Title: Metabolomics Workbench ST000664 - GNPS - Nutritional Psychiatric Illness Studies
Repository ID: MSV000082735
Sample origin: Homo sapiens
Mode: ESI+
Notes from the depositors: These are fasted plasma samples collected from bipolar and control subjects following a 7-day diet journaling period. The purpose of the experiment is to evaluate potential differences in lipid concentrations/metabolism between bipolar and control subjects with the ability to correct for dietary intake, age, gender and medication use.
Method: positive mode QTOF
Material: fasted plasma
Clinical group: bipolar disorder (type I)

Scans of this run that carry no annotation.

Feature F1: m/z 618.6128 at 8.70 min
mz,intensity
252.269,3
264.269,25
266.284,2
278.283,11
282.279,4
296.286,2
588.626,4
600.604,6
616.623,2
618.619,100

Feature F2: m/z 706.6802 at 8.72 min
mz,intensity
59.063,7
184.072,2
385.339,3
407.313,2
409.335,5
411.347,3
433.347,2
435.352,2
547.473,11
573.492,3
601.521,2
630.617,4
689.571,4
706.680,100

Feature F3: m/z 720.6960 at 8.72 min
mz,intensity
59.062,13
184.070,1
579.537,12
605.547,1
644.591,1
644.632,4
661.531,1
662.627,2
720.694,100

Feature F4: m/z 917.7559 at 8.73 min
mz,intensity
59.063,7
253.087,6
750.477,7
776.595,8
822.474,5
832.539,5
832.584,11
835.662,6
840.460,7
852.520,13
857.629,12
858.574,8
864.547,7
917.763,100

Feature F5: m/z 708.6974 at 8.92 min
mz,intensity
59.063,16
264.269,1
409.333,3
411.346,13
435.346,1
437.364,2
463.376,3
491.408,14
519.439,12
547.472,4
575.502,2
632.632,5
650.643,1
708.695,100

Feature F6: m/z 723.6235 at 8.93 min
mz,intensity
59.062,15
323.219,1
580.356,2
608.568,2
663.528,1
706.503,27
723.620,100

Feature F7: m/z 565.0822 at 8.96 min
mz,intensity
195.036,25
310.995,4
329.007,12
371.053,100
565.083,9

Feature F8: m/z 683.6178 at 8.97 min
mz,intensity
59.063,21
368.335,18
383.313,45
384.319,57
385.346,42
386.351,52
409.329,59
410.336,94
437.359,16
466.397,17
524.470,53
577.530,33
578.526,100
647.677,14

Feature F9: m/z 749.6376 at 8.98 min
mz,intensity
59.063,6
264.267,9
282.279,2
432.351,2
433.348,3
602.638,2
614.624,3
632.632,43
650.645,14
749.629,100

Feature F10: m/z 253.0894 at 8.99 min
mz,intensity
59.063,42
116.968,70
134.979,6
195.036,100
253.090,13

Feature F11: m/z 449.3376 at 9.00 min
mz,intensity
59.063,100
116.967,6
195.035,25
196.039,15
207.031,6
255.084,5
300.966,8
366.204,6
449.339,95

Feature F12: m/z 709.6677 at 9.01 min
mz,intensity
59.063,100
60.066,8
409.333,11
410.332,11
411.343,16
412.348,14
435.344,8
436.348,18
520.446,8
550.488,16
576.503,22
604.534,15
633.634,26
651.649,9

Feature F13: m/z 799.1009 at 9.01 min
mz,intensity
217.017,56
411.046,100
587.063,6
605.073,32
799.100,18

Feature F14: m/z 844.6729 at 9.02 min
mz,intensity
116.968,6
184.073,45
185.075,6
195.036,100
632.625,8
786.604,11

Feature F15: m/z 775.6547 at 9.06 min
mz,intensity
59.063,11
184.075,2
445.201,1
495.347,1
547.381,1
547.473,1
569.455,2
658.650,1
676.655,1
715.459,5
775.653,100

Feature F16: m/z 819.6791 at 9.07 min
mz,intensity
59.063,3
184.073,6
185.076,1
195.036,1
429.369,1
634.586,2
674.622,2
709.370,1
759.532,2
759.609,1
760.565,1
760.615,1
761.587,14
819.686,100

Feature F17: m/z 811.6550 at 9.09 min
mz,intensity
59.063,3
184.073,12
495.437,1
496.451,1
524.488,2
537.454,2
538.455,2
566.486,1
594.513,3
646.625,1
751.587,2
751.623,3
794.636,1
811.656,100

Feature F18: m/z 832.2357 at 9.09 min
mz,intensity
184.074,5
221.084,2
281.054,8
299.061,2
341.016,4
355.070,22
429.098,2
503.101,2
503.116,2
577.125,2
601.534,2
689.560,2
773.509,2
832.234,100

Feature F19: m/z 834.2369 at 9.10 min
mz,intensity
184.074,4
221.086,3
281.054,5
355.070,12
356.069,7
357.076,6
429.091,4
431.094,3
505.101,3
537.453,3
547.475,3
563.459,2
575.503,7
834.241,100

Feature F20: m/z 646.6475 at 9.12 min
mz,intensity
264.268,7
266.283,2
278.286,27
282.285,4
292.301,6
296.296,6
368.392,2
370.349,1
628.637,11
629.552,2
646.645,100

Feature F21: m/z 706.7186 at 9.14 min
mz,intensity
59.062,12
184.073,4
339.288,4
369.349,6
383.334,5
407.352,2
647.552,3
648.444,2
648.661,3
671.568,7
671.592,6
671.619,3
689.711,3
706.714,100

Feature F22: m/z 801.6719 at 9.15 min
mz,intensity
59.063,4
184.074,16
573.491,1
595.471,4
783.668,1
784.595,1
801.673,100

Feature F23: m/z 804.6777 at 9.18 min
mz,intensity
184.073,10
493.423,3
495.440,9
521.457,1
573.487,5
575.501,7
577.514,2
601.519,2
603.533,1
621.484,2
745.479,3
746.602,1
787.650,2
804.677,100

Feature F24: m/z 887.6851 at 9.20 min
mz,intensity
195.035,45
576.506,18
587.467,19
588.469,39
589.480,55
590.484,100
591.494,11
592.497,23
599.502,26
600.504,52
601.513,12
602.520,25
614.486,24
870.722,88

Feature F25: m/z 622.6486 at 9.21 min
mz,intensity
254.284,1
268.299,21
282.320,2
286.311,2
325.305,1
354.376,7
371.049,4
604.636,23
605.583,3
620.680,1
622.644,100

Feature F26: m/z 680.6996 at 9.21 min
mz,intensity
59.062,14
367.338,9
369.354,8
383.329,8
439.206,11
495.266,18
551.326,20
607.384,23
621.030,3
622.659,5
662.665,6
663.455,83
663.572,8
680.702,100

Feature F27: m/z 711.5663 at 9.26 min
mz,intensity
411.347,54
412.350,91
437.364,54
438.365,87
439.379,20
440.382,29
466.399,26
493.424,35
494.428,97
521.455,19
522.460,54
550.491,38
578.519,100
711.558,50

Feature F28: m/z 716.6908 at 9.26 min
mz,intensity
59.063,56
716.691,100

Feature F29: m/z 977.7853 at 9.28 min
mz,intensity
59.063,2
259.067,3
319.233,3
680.627,4
681.599,4
681.634,4
741.602,12
741.624,2
783.583,32
892.692,3
895.760,2
917.576,5
974.626,2
977.788,100

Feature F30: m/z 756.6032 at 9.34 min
mz,intensity
184.074,1
337.241,15
355.252,4
397.288,2
696.583,30
756.601,100

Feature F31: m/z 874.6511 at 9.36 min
mz,intensity
217.018,48
680.619,100
874.648,84

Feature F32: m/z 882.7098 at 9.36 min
mz,intensity
184.074,3
547.474,2
571.471,12
573.486,34
575.501,1
597.489,2
599.500,4
623.501,6
688.579,2
778.588,6
847.671,2
865.692,11
882.723,100

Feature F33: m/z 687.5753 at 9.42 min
mz,intensity
161.135,5
301.218,17
319.213,8
319.227,47
321.310,6
338.342,7
360.357,27
369.351,100
387.345,6
640.634,75
652.599,15
670.605,11

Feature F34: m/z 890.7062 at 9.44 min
mz,intensity
575.502,30
577.514,25
589.480,18
590.485,56
591.493,100
592.497,28
593.506,43
601.514,29
602.518,19
603.533,48
616.499,17
617.510,37
855.739,43
873.745,65

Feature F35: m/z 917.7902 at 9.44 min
mz,intensity
59.063,2
600.498,2
601.518,2
602.519,2
603.524,2
604.536,3
617.516,2
618.515,2
619.523,2
620.533,1
822.474,2
852.528,2
882.763,16
917.786,100

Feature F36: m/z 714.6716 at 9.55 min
mz,intensity
412.350,10
439.376,21
440.380,68
441.384,61
467.409,13
468.413,29
469.411,24
495.437,21
496.443,62
497.446,100
524.475,16
525.479,19
552.495,9
553.509,24

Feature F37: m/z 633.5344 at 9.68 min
mz,intensity
59.063,44
195.035,13
237.091,3
461.419,13
633.528,100

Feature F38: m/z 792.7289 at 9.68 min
mz,intensity
492.409,34
493.417,59
494.427,82
495.430,85
496.441,33
518.427,39
519.431,59
520.441,54
521.444,58
547.463,28
574.488,65
575.493,100
603.526,41
775.669,42

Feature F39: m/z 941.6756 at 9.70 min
mz,intensity
195.036,100
429.366,6
430.383,8
604.541,9
640.498,6
641.505,9
642.522,7
667.540,8
769.624,8
795.657,10
821.657,8
859.662,10
872.703,13
924.759,19

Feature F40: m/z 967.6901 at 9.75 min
mz,intensity
116.968,7
195.036,100
429.369,5
621.484,8
622.482,10
646.485,9
648.509,6
821.658,8
822.659,7
967.690,75

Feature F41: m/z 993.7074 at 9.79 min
mz,intensity
116.969,5
195.036,97
993.707,100

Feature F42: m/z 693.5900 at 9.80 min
mz,intensity
59.063,16
135.112,1
693.596,100

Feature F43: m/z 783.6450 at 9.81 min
mz,intensity
59.063,9
60.065,1
146.984,1
184.072,4
185.074,1
571.477,1
577.525,1
724.492,1
766.520,1
781.085,1
781.187,1
781.223,1
783.644,100

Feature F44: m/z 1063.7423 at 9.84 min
mz,intensity
195.036,57
1063.747,100

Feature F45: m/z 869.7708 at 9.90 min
mz,intensity
548.475,17
571.471,36
572.475,68
573.487,54
574.490,100
575.501,25
576.506,47
595.471,22
596.475,48
597.487,26
598.490,56
600.505,18
834.704,13
852.714,97

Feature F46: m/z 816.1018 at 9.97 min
mz,intensity
125.000,7
184.074,100
250.254,8
516.512,51
519.437,19
543.436,7
549.479,18
551.508,9
575.503,9
577.513,35
599.509,12
758.557,7
798.753,8
798.796,7

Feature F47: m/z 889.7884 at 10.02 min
mz,intensity
575.502,4
576.505,5
577.519,53
578.522,100
616.501,5
872.742,25

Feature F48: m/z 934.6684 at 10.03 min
mz,intensity
849.691,100
852.712,9
876.712,18
890.688,4
934.673,83

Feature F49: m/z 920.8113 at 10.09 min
mz,intensity
287.237,6
311.237,7
337.275,11
339.290,8
573.486,20
575.503,100
599.503,82
601.519,53
621.488,32
623.503,55
625.519,24
647.503,28
649.517,12
903.743,58

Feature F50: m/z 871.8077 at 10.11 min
mz,intensity
261.221,14
571.472,16
572.476,30
573.487,63
574.489,91
575.502,73
576.504,100
578.521,20
597.486,58
598.490,93
599.503,24
600.505,52
836.720,20
854.728,99

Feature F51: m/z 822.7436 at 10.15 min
mz,intensity
521.456,37
522.460,87
523.464,95
524.474,53
525.478,51
548.475,71
549.479,90
550.490,45
551.494,49
576.506,62
577.509,76
604.538,30
605.541,47
822.741,100

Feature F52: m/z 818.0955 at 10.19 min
mz,intensity
184.074,27
252.271,19
518.531,100
519.445,25
521.454,79
523.476,15
545.447,28
551.508,30
573.502,15
575.504,18
601.509,33
759.572,16
784.582,20
800.773,66

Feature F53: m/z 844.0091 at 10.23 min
mz,intensity
184.072,36
509.460,53
523.452,35
523.484,42
544.547,100
547.463,59
547.484,41
549.477,39
565.523,46
573.487,34
577.523,40
578.513,35
599.497,53
826.799,35

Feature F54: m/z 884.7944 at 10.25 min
mz,intensity
264.269,11
563.501,69
575.501,25
585.484,33
586.591,14
587.501,72
589.519,47
597.486,26
599.503,52
601.515,19
611.500,20
625.518,17
866.828,100
867.740,63

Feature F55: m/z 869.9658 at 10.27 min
mz,intensity
509.451,42
523.464,40
535.477,73
537.485,29
537.502,29
549.478,79
549.496,34
563.505,71
572.586,30
591.529,40
596.501,55
598.584,49
598.607,37
811.621,100

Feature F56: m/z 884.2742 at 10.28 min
mz,intensity
563.503,100
579.824,33
580.830,32
585.488,21
587.510,21
589.527,22
597.489,23
599.506,47
611.502,19
611.879,24
866.832,50
867.740,22
877.724,94
884.280,79

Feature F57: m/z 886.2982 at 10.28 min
mz,intensity
563.492,9
564.506,22
565.512,6
580.820,5
581.836,81
582.836,8
587.502,5
589.517,11
612.500,6
613.887,38
867.833,29
868.853,6
869.751,5
886.298,100

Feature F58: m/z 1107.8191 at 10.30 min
mz,intensity
59.064,5
195.037,22
253.090,100
877.728,5
913.795,16
1107.808,6

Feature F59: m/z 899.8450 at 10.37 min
mz,intensity
575.503,12
576.507,22
577.518,67
578.521,100
599.503,47
600.506,83
601.519,43
602.521,76
603.534,16
604.538,32
625.518,26
626.522,57
864.751,11
882.761,81

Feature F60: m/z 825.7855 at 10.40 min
mz,intensity
523.469,17
524.472,48
525.477,69
526.482,50
549.487,10
550.490,54
551.494,100
552.498,90
553.509,22
554.512,16
578.520,26
579.524,53
580.527,50
608.560,8

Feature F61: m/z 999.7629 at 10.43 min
mz,intensity
195.036,100
879.740,4
939.752,9
999.758,90

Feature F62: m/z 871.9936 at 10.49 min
mz,intensity
250.253,17
551.505,32
572.574,100
573.486,28
574.489,29
574.592,26
575.502,92
577.514,15
598.498,15
598.595,20
599.504,73
600.611,17
601.520,16
854.821,22

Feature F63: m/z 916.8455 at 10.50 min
mz,intensity
59.064,31
611.879,36
612.885,100
613.891,49
614.894,4

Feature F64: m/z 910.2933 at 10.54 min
mz,intensity
589.527,1
604.845,3
605.803,1
605.838,12
606.851,20
607.853,18
608.858,18
609.865,15
610.870,11
611.872,6
612.884,4
906.756,20
907.371,2
910.303,100

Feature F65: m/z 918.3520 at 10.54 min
mz,intensity
612.884,18
613.889,100
614.895,18
918.347,88

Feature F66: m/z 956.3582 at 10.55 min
mz,intensity
59.062,6
100.112,5
577.503,1
601.513,2
602.530,3
613.458,1
655.553,1
671.510,1
672.517,1
761.574,2
938.791,1
939.806,2
952.739,3
956.352,100

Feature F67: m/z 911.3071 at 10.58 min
mz,intensity
578.520,3
606.849,20
607.853,22
608.867,13
609.865,15
610.869,10
610.904,2
611.879,10
612.881,5
613.894,4
829.722,13
829.749,6
905.751,13
911.313,100

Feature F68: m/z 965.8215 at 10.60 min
mz,intensity
643.530,4
882.762,14
883.762,100
905.701,14
905.738,8
921.745,8

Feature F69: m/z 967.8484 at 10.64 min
mz,intensity
59.062,6
882.760,31
885.770,2
967.845,100

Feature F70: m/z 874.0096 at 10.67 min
mz,intensity
573.489,16
574.495,26
574.589,63
575.501,81
576.506,100
577.514,58
578.521,24
599.502,32
600.505,91
600.602,22
601.514,39
602.519,17
856.753,49
856.842,24

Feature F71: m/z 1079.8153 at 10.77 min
mz,intensity
116.968,4
195.036,88
1079.819,100

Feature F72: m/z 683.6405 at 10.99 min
mz,intensity
59.062,100
195.038,5
369.344,9
384.375,7
545.298,9
545.790,10
683.642,18

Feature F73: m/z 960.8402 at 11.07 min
mz,intensity
487.377,18
543.442,25
579.531,23
603.538,18
604.538,37
605.544,33
607.562,20
632.575,17
659.591,26
660.597,78
661.604,93
673.516,19
737.644,75
943.810,100

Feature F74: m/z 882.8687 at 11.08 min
mz,intensity
579.534,30
580.538,97
581.541,100
607.566,14
608.569,51
609.573,63

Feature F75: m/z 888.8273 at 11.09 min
mz,intensity
565.551,6
587.537,10
589.556,100
591.569,54
601.518,13
603.533,15
615.575,14
871.812,18
885.782,6

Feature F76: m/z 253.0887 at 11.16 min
mz,intensity
59.063,41
116.969,64
134.979,5
195.037,100
253.092,11

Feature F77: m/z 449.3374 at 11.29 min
mz,intensity
59.063,100
195.035,26
239.001,16
361.021,8
388.914,4
389.062,4
449.339,81

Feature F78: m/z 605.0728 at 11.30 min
mz,intensity
217.018,100
411.046,94
605.073,14

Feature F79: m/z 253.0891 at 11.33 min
mz,intensity
59.063,40
116.968,66
134.979,4
195.036,100
253.090,14

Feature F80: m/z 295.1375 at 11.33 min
mz,intensity
116.968,49
134.979,6
195.036,91
237.083,100
295.136,5

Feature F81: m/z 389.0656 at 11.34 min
mz,intensity
116.968,26
134.978,4
195.036,100
371.054,22
389.065,7

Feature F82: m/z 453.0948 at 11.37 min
mz,intensity
217.017,27
259.065,100
453.093,29

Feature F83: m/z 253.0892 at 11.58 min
mz,intensity
59.063,44
116.968,68
134.979,5
195.036,100
253.090,13

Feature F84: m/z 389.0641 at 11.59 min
mz,intensity
116.968,26
195.036,100
371.055,18
389.066,8

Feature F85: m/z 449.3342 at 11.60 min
mz,intensity
59.063,80
116.967,4
195.033,11
255.092,4
388.940,5
391.061,4
414.330,3
449.339,100

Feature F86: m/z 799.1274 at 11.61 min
mz,intensity
217.018,62
411.047,100
605.073,32

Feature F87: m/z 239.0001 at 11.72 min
mz,intensity
59.051,4
77.041,3
80.948,4
105.035,13
116.967,25
117.973,8
152.890,3
163.074,25
178.994,3
180.976,9
195.034,4
196.037,10
197.039,23
238.999,100

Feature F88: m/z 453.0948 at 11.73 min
mz,intensity
217.018,31
259.065,100
453.092,29

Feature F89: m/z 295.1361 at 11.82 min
mz,intensity
116.968,51
134.979,6
195.036,95
237.083,100
295.137,5

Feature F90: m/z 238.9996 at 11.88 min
mz,intensity
59.050,5
77.039,4
105.034,17
116.968,33
117.971,10
118.975,2
133.095,2
134.985,2
163.076,30
180.977,5
195.038,3
196.039,11
197.041,31
239.000,100

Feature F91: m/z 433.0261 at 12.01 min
mz,intensity
186.995,5
195.035,10
217.017,11
237.084,4
238.085,4
239.000,100
239.089,12
268.998,8
314.987,5
347.960,4
433.029,41
